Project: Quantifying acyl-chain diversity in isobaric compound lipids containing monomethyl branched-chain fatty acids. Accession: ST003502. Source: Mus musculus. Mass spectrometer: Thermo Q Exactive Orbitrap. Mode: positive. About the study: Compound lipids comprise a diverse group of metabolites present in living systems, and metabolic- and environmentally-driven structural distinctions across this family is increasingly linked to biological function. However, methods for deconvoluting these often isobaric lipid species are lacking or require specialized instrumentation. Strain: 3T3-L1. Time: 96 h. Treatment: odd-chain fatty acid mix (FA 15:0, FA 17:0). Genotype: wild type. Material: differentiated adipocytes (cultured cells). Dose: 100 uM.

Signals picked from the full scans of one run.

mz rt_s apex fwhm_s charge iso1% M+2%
931.772 1550 7.5e5 4 - - -
215.946 1550 5.1e5 9 - - -
371.101 1550 4.5e5 15 - - -
1686.476 1551 3.3e6 8 1 123 65
550.527 1551 4.7e5 9 - - -
1681.524 1552 1.7e6 5 1 114 64
837.641 1552 9.4e5 7 - - -
819.744 1553 1.4e6 6 - - -
533.492 1553 1.2e6 12 - - -
209.442 1553 7.2e5 8 - - -
857.698 1554 3.2e6 12 1 59 26
1655.506 1554 2.7e6 8 1 109 67
523.508 1554 2.2e6 7 1 32 -
851.748 1554 7.0e5 4 - - -
873.729 1554 5.7e5 4 - - -
836.877 1555 3.6e6 9 1 52 -
209.191 1555 1.3e6 9 - - -
908.807 1555 7.7e5 13 - - -
623.503 1556 8.0e5 7 - - -
808.735 1556 2.4e6 6 1 67 -
807.726 1556 7.1e5 5 - - -
847.755 1556 6.4e5 8 - - -
880.775 1557 3.7e6 8 1 55 -
820.737 1557 2.9e6 8 - - -
1629.489 1557 2.5e6 5 1 99 46
854.807 1557 1.4e6 11 - - -
789.733 1557 1.3e6 9 1 80 -
1603.472 1557 1.3e6 5 1 103 -
548.475 1557 5.7e5 5 - - -
1634.446 1558 3.8e6 7 1 102 67
523.472 1558 3.4e6 8 1 29 -
561.487 1558 1.5e6 15 1 48 -
202.687 1558 6.6e5 7 - - -
1608.429 1559 2.4e6 6 1 102 57
879.741 1559 9.1e5 9 - - -
844.774 1559 7.8e5 26 - - -
521.492 1560 2.4e6 9 1 36 -
810.856 1560 1.7e6 7 1 47 -
763.716 1560 1.5e6 9 1 48 -
590.426 1560 4.8e5 13 - - -
